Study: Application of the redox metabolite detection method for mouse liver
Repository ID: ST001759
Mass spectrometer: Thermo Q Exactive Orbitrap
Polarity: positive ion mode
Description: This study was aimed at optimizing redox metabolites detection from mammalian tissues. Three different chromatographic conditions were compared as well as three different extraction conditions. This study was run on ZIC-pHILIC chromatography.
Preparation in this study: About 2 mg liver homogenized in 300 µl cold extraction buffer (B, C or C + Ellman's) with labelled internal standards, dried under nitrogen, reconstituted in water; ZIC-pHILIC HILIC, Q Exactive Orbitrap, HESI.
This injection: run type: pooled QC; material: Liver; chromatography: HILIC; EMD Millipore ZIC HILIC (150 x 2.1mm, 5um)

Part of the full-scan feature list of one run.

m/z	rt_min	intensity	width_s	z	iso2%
691.060	11.84	2.9e4	13	-	-
217.107	11.84	2.4e4	9	-	-
142.939	11.88	1.2e5	22	-	-
671.074	11.88	4.9e4	15	-	-
178.131	11.88	3.5e4	35	-	-
241.154	11.88	3.4e4	88	-	-
232.169	11.88	3.3e4	92	-	-
262.888	11.88	3.0e4	9	-	-
186.185	11.88	2.7e4	92	-	-
226.097	11.88	2.7e4	28	-	-
771.056	11.88	2.6e4	11	-	-
123.080	11.88	2.6e4	18	-	-
299.013	11.88	2.4e4	9	-	-
252.123	11.88	2.1e4	24	-	-
238.888	11.88	2.0e4	13	-	-
235.080	11.88	1.9e4	15	-	-
259.021	11.91	3.5e4	13	-	-
556.137	11.91	2.5e4	9	-	-
204.913	11.91	2.2e4	11	-	-
220.177	11.91	2.0e4	11	-	-
111.055	11.91	1.6e4	11	-	-
74.098	11.95	3.7e4	20	-	-
521.381	11.95	3.3e4	39	-	-
122.060	11.95	3.3e4	11	-	-
385.896	11.95	2.7e4	9	-	-
363.914	11.95	2.6e4	13	-	-
183.965	11.95	2.0e4	9	-	-
191.128	11.95	1.7e4	9	-	-
293.174	11.95	1.7e4	9	-	-
327.253	11.99	2.8e4	26	-	-
252.159	11.99	2.6e4	20	-	-
237.169	11.99	2.1e4	11	-	-
142.086	11.99	2.0e4	11	-	-
251.047	12.02	4.0e4	28	-	-
229.235	12.02	3.4e4	66	-	-
350.326	12.02	3.2e4	15	-	-
145.170	12.02	3.0e4	15	-	-
486.922	12.02	3.0e4	24	-	-
197.154	12.02	2.9e4	39	-	-
240.142	12.02	2.8e4	85	-	-
444.332	12.02	2.6e4	11	-	-
367.927	12.02	1.8e4	22	-	-
153.127	12.02	1.7e4	28	-	-
159.138	12.02	1.6e4	9	-	-
261.121	12.06	4.1e4	39	-	-
327.078	12.06	3.1e4	39	-	-
185.117	12.06	2.5e4	24	-	-
570.457	12.06	2.4e4	9	-	-
424.363	12.06	2.3e4	22	-	-
164.136	12.06	2.1e4	22	-	-
90.055	12.06	1.8e4	11	-	-
278.974	12.10	7.4e4	24	-	-
277.940	12.10	3.2e4	24	-	-
265.947	12.10	3.1e4	31	-	-
117.102	12.10	2.7e4	18	-	-
332.005	12.10	2.4e4	42	-	-
211.169	12.10	2.2e4	31	-	-
100.024	12.10	2.0e4	11	-	-
184.181	12.10	1.6e4	9	-	-
499.950	12.13	1.1e5	22	-	-
345.050	12.13	7.5e4	22	-	-
444.031	12.13	4.0e4	37	-	-
361.027	12.13	3.8e4	17	-	-
421.321	12.13	3.4e4	66	-	-
332.999	12.13	2.5e4	85	-	-
578.881	12.13	2.5e4	15	-	-
223.064	12.13	2.3e4	22	-	-
109.101	12.13	2.3e4	22	-	-
759.220	12.13	2.3e4	22	-	-
297.057	12.13	2.0e4	26	-	-
455.053	12.13	2.0e4	11	-	-
340.268	12.13	1.9e4	15	-	-
165.091	12.13	1.7e4	13	-	-
296.985	12.17	8.8e4	24	-	-
363.924	12.17	8.5e4	28	-	-
302.989	12.17	7.9e4	31	-	-
483.973	12.17	7.2e4	20	-	-
679.898	12.17	7.1e4	17	1	-
685.916	12.17	5.5e4	15	-	-
480.915	12.17	4.2e4	17	-	-
295.951	12.17	3.9e4	28	-	-
458.922	12.17	3.6e4	15	-	-
415.211	12.17	3.4e4	31	-	-
398.933	12.17	3.0e4	22	-	-
564.887	12.17	2.5e4	15	-	-
217.107	12.17	2.3e4	17	-	-
220.177	12.17	2.0e4	20	-	-
259.939	12.20	7.2e4	24	-	-
304.023	12.20	5.5e4	22	-	-
322.034	12.20	5.3e4	26	-	-
465.944	12.20	5.1e4	22	-	-
476.934	12.20	4.9e4	17	-	-
482.939	12.20	3.7e4	22	-	-
606.084	12.20	3.7e4	15	-	-
206.067	12.20	3.1e4	85	-	-
663.921	12.20	3.1e4	13	-	-
338.011	12.20	3.0e4	17	-	-
172.097	12.20	2.9e4	17	-	-
181.122	12.20	2.5e4	15	-	-
157.134	12.20	2.5e4	24	-	-
500.953	12.20	2.5e4	13	-	-
230.140	12.20	1.9e4	22	-	-
498.916	12.24	6.5e4	24	-	-
464.081	12.24	6.1e4	17	-	-
252.123	12.24	2.8e4	55	-	-
361.923	12.24	2.5e4	15	-	-
157.122	12.24	2.4e4	46	-	-
301.955	12.28	6.1e4	33	-	-
349.929	12.28	5.1e4	33	-	-
220.925	12.28	4.0e4	70	-	-
233.174	12.28	3.7e4	50	-	-
135.080	12.28	2.9e4	88	-	-
359.993	12.28	2.7e4	28	-	-
241.155	12.28	2.7e4	18	-	-
188.129	12.28	2.6e4	20	-	-
178.131	12.28	2.6e4	26	-	-
539.163	12.28	2.0e4	11	-	-
159.065	12.28	1.8e4	15	-	-
472.339	12.28	1.6e4	11	-	-
82.014	12.31	3.9e4	400	-	-
244.191	12.31	2.9e4	20	-	-
312.167	12.31	2.9e4	9	-	-
144.102	12.31	1.8e4	9	-	-
448.349	12.31	1.7e4	13	-	-
384.939	12.35	6.0e4	33	-	-
383.904	12.35	5.9e4	35	-	-
343.912	12.35	3.9e4	35	-	-
493.349	12.35	3.5e4	120	-	-
116.071	12.35	2.1e4	26	-	-
163.112	12.35	1.8e4	9	-	-
124.041	12.39	2.3e4	61	-	-
464.144	12.39	2.2e4	20	-	-
236.113	12.39	2.2e4	15	-	-
168.138	12.39	2.1e4	20	-	-
219.983	12.39	2.1e4	9	-	-
157.028	12.39	2.1e4	9	-	-
90.055	12.42	2.5e4	11	-	-
226.097	12.42	2.2e4	20	-	-
169.086	12.42	2.2e4	39	-	-
127.112	12.42	1.9e4	15	-	-
159.138	12.42	1.8e4	9	-	-
180.904	12.42	1.7e4	11	-	-
125.038	12.46	2.9e4	35	-	-
180.159	12.46	2.6e4	18	-	-
164.136	12.46	2.1e4	9	-	-
185.092	12.46	2.1e4	9	-	-
197.154	12.46	1.9e4	18	-	-
194.175	12.46	1.8e4	22	-	-
257.967	12.46	1.8e4	11	-	-
217.950	12.50	4.9e4	102	-	-
253.180	12.50	3.5e4	68	-	-
612.181	12.50	1.9e4	15	-	-
109.101	12.50	1.8e4	15	-	-
164.930	12.53	1.1e5	115	-	-
186.912	12.53	4.6e4	64	-	-
316.188	12.53	2.9e4	53	-	-
239.128	12.53	2.3e4	24	-	-
226.904	12.53	2.2e4	11	-	-
570.456	12.53	1.7e4	9	-	-
278.269	12.57	2.9e4	46	-	-
122.060	12.57	2.8e4	55	-	-
125.096	12.57	2.8e4	63	-	-
759.221	12.57	2.1e4	11	-	-
428.036	12.57	2.1e4	20	-	-
72.081	12.57	2.0e4	15	-	-
247.226	12.57	1.7e4	20	-	-
177.112	12.57	1.6e4	11	-	-
173.154	12.61	2.8e4	44	-	-
185.117	12.61	2.2e4	9	-	-
351.937	12.61	2.1e4	28	-	-
108.044	12.61	2.1e4	11	-	-
170.925	12.61	1.7e4	9	-	-
299.190	12.64	4.2e4	18	-	-
408.272	12.64	2.9e4	13	-	-
252.159	12.64	2.8e4	24	-	-
488.300	12.64	2.8e4	31	-	-
183.102	12.64	2.3e4	35	-	-
521.381	12.64	2.3e4	13	-	-
198.112	12.64	2.1e4	22	-	-
195.088	12.64	2.1e4	13	-	-
99.055	12.64	1.8e4	13	-	-
306.075	12.64	1.6e4	11	-	-
201.087	12.64	1.6e4	9	-	-
218.895	12.68	3.7e4	72	-	-
350.326	12.68	3.0e4	31	-	-
260.912	12.68	2.2e4	11	-	-
212.986	12.68	2.2e4	20	-	-
180.159	12.68	2.1e4	15	-	-
203.007	12.68	2.1e4	24	-	-
340.882	12.68	2.0e4	24	-	-
223.954	12.68	1.8e4	18	-	-
218.936	12.68	1.8e4	9	-	-
238.898	12.72	3.3e4	68	-	-
312.167	12.72	3.1e4	28	-	-
415.042	12.72	2.9e4	18	-	-
211.952	12.72	2.8e4	26	-	-
90.091	12.72	2.8e4	37	-	-
380.337	12.72	2.8e4	11	-	-
435.300	12.72	2.8e4	63	-	-
172.097	12.72	2.6e4	31	-	-
240.096	12.72	2.4e4	33	-	-
157.029	12.72	2.3e4	13	-	-
220.920	12.72	2.3e4	22	-	-
142.086	12.72	2.2e4	20	-	-
266.914	12.72	1.9e4	15	-	-
686.200	12.72	1.9e4	15	-	-
164.128	12.75	5.4e4	35	-	-
444.331	12.75	3.4e4	39	-	-
130.933	12.75	2.9e4	20	-	-
221.111	12.75	2.7e4	18	-	-
225.196	12.75	2.7e4	50	-	-
166.107	12.75	2.6e4	20	-	-
154.086	12.75	2.6e4	48	-	-
425.287	12.75	2.5e4	13	-	-
168.138	12.75	2.3e4	9	-	-
185.092	12.75	2.2e4	11	-	-
394.352	12.75	2.1e4	9	-	-
405.299	12.75	1.9e4	9	-	-
215.164	12.75	1.9e4	13	-	-
261.121	12.75	1.9e4	9	-	-
218.949	12.75	1.8e4	15	-	-
535.265	12.75	1.8e4	18	-	-
172.141	12.75	1.7e4	13	-	-
222.112	12.75	1.6e4	11	-	-
226.904	12.79	3.0e4	18	-	-
127.075	12.79	3.0e4	90	-	-
125.038	12.79	2.7e4	11	-	-
178.131	12.79	2.6e4	20	-	-
186.185	12.79	2.6e4	15	-	-
685.202	12.79	2.5e4	33	-	-
126.091	12.79	2.3e4	13	-	-
159.138	12.79	1.9e4	11	-	-
108.044	12.79	1.7e4	13	-	-
203.956	12.82	5.5e4	305	-	-
115.112	12.82	2.8e4	35	-	-
237.169	12.82	2.0e4	9	-	-
219.983	12.82	1.9e4	11	-	-
233.968	12.82	1.8e4	9	-	-
136.076	12.82	1.7e4	24	-	-
403.305	12.86	3.9e4	152	-	-
190.050	12.86	3.3e4	15	-	-
170.118	12.86	2.2e4	22	-	-
177.061	12.90	5.3e4	18	-	-
217.054	12.90	2.7e4	15	-	-
148.025	12.90	2.6e4	44	-	-
157.134	12.90	2.1e4	33	-	-
314.147	12.90	1.6e4	9	-	-
155.079	12.93	5.0e4	18	-	-
200.165	12.93	4.2e4	57	-	-
664.461	12.93	4.0e4	181	-	-
239.932	12.93	3.9e4	42	-	-
70.065	12.93	3.8e4	20	-	-
350.326	12.93	3.8e4	55	-	-
240.142	12.93	3.5e4	35	-	-
179.064	12.93	3.2e4	55	-	-
372.066	12.93	3.2e4	13	-	-
134.101	12.93	3.2e4	15	-	-
244.190	12.93	2.9e4	35	-	-
759.220	12.93	2.8e4	20	-	-
374.062	12.93	2.7e4	15	-	-
115.075	12.93	2.6e4	13	-	-
212.164	12.93	2.6e4	9	-	-
277.179	12.93	2.4e4	9	-	-
75.094	12.93	2.3e4	9	-	-
380.337	12.93	2.2e4	9	-	-
238.180	12.93	2.2e4	15	-	-
131.086	12.97	2.3e4	42	-	-
140.107	12.97	2.2e4	24	-	-
127.112	12.97	2.2e4	9	-	-
146.081	12.97	1.9e4	11	-	-
220.177	12.97	1.8e4	11	-	-
223.096	12.97	1.7e4	15	-	-
197.008	13.01	3.5e4	59	-	-
612.181	13.01	2.5e4	28	-	-
223.064	13.01	2.1e4	18	-	-
437.345	13.01	1.9e4	15	-	-
116.053	13.04	3.5e4	114	-	-
74.098	13.04	3.5e4	9	-	-
168.123	13.04	3.1e4	66	-	-
351.937	13.04	2.9e4	20	-	-
327.253	13.04	2.7e4	55	-	-
421.321	13.04	2.6e4	13	-	-
117.102	13.04	2.5e4	9	-	-
137.096	13.04	2.3e4	11	-	-
322.910	13.04	2.1e4	11	-	-
230.140	13.04	2.1e4	13	-	-
424.363	13.04	1.9e4	37	-	-
157.134	13.04	1.8e4	9	-	-
432.238	13.04	1.7e4	9	-	-
304.299	13.08	2.7e4	13	-	-
280.105	13.08	2.6e4	63	-	-
173.154	13.08	2.2e4	13	-	-
111.055	13.08	2.2e4	31	-	-
141.066	13.08	2.1e4	26	-	-
219.983	13.08	2.0e4	11	-	-
287.221	13.12	3.2e4	35	-	-
72.081	13.12	3.0e4	22	-	-
178.123	13.12	2.4e4	66	-	-
332.999	13.12	2.4e4	15	-	-
251.047	13.12	2.4e4	42	-	-
185.154	13.12	1.9e4	11	-	-
106.086	13.12	1.9e4	11	-	-
230.175	13.12	1.8e4	9	-	-
570.457	13.15	3.0e4	26	-	-
394.352	13.15	2.8e4	33	-	-
181.122	13.15	2.3e4	24	-	-
297.058	13.15	1.8e4	11	-	-
214.180	13.19	2.8e4	57	-	-
374.857	13.19	2.5e4	13	-	-
332.005	13.19	2.1e4	13	-	-
266.914	13.19	2.0e4	13	-	-
305.268	13.19	1.9e4	9	-	-
187.133	13.19	1.6e4	20	-	-
342.139	13.23	7.4e4	9	-	-
137.984	13.23	6.1e4	119	-	-
208.118	13.23	5.2e4	7	-	-
204.123	13.23	4.1e4	20	-	-
147.076	13.23	3.0e4	9	-	-
100.024	13.23	2.4e4	39	-	-
374.063	13.23	2.4e4	18	-	-
218.949	13.23	2.4e4	9	-	-
180.159	13.23	2.2e4	26	-	-
168.138	13.23	2.2e4	20	-	-
237.169	13.23	2.0e4	20	-	-
137.046	13.23	2.0e4	11	-	-
260.880	13.23	1.7e4	13	-	-
185.092	13.26	2.7e4	33	-	-
340.882	13.26	2.4e4	15	-	-
188.129	13.26	2.4e4	11	-	-
139.075	13.26	2.3e4	31	-	-
250.891	13.26	1.9e4	11	-	-
189.135	13.30	4.0e4	28	-	-
180.044	13.30	3.7e4	199	-	-
438.378	13.30	3.7e4	142	-	-
125.096	13.30	2.8e4	28	-	-
135.080	13.30	2.5e4	22	-	-
304.936	13.30	2.4e4	61	-	-
708.487	13.30	2.2e4	15	-	-
220.925	13.30	2.0e4	9	-	-
166.064	13.34	2.1e4	11	-	-
539.163	13.34	1.9e4	9	-	-
144.102	13.37	4.4e4	28	-	-
98.984	13.37	4.3e4	53	-	-
244.933	13.37	3.6e4	173	-	-
415.042	13.37	3.2e4	9	-	-
357.282	13.37	3.1e4	26	-	-
260.912	13.37	3.0e4	26	-	-
220.919	13.37	2.6e4	37	-	-
372.066	13.37	2.6e4	13	-	-
211.952	13.37	2.4e4	24	-	-
437.345	13.37	1.9e4	11	-	-
250.051	13.37	1.7e4	9	-	-
357.249	13.41	4.3e4	24	-	-
465.376	13.41	3.3e4	57	-	-
166.107	13.41	2.8e4	31	-	-
107.070	13.41	2.7e4	48	-	-
102.091	13.41	2.7e4	39	-	-
173.154	13.41	2.6e4	13	-	-
142.086	13.41	2.4e4	33	-	-
217.107	13.41	2.4e4	9	-	-
157.029	13.41	2.2e4	35	-	-
146.081	13.41	2.2e4	11	-	-
157.122	13.41	2.1e4	15	-	-
125.038	13.45	3.1e4	48	-	-
179.064	13.45	2.9e4	28	-	-
464.144	13.45	2.4e4	26	-	-
312.167	13.45	2.2e4	18	-	-
185.154	13.45	2.2e4	18	-	-
526.431	13.48	3.5e4	93	-	-
186.149	13.48	2.7e4	42	-	-
168.138	13.48	2.6e4	26	-	-
435.300	13.48	2.6e4	22	-	-
164.921	13.48	2.5e4	13	-	-
239.932	13.48	2.4e4	37	-	-
169.086	13.48	2.1e4	9	-	-
211.169	13.48	2.1e4	13	-	-
96.044	13.48	2.0e4	15	-	-
178.903	13.48	1.9e4	11	-	-
221.111	13.52	4.4e4	92	-	-
468.389	13.52	3.3e4	11	-	-
185.117	13.52	3.1e4	22	-	-
758.219	13.52	2.9e4	39	-	-
521.381	13.52	2.8e4	84	-	-
252.123	13.52	2.7e4	11	-	-
292.202	13.52	2.7e4	13	-	-
131.086	13.52	2.3e4	11	-	-
179.128	13.52	2.3e4	15	-	-
238.180	13.52	2.1e4	13	-	-
332.999	13.52	2.1e4	20	-	-
220.925	13.52	2.0e4	9	-	-
173.165	13.55	3.5e4	242	-	-
197.008	13.55	3.4e4	153	-	-
226.159	13.55	2.7e4	24	-	-
445.119	13.55	2.6e4	13	-	-
153.127	13.55	2.2e4	33	-	-
178.131	13.55	2.1e4	28	-	-
226.904	13.55	1.9e4	11	-	-
212.986	13.59	2.6e4	15	-	-
218.949	13.59	2.4e4	13	-	-
304.937	13.59	2.4e4	31	-	-
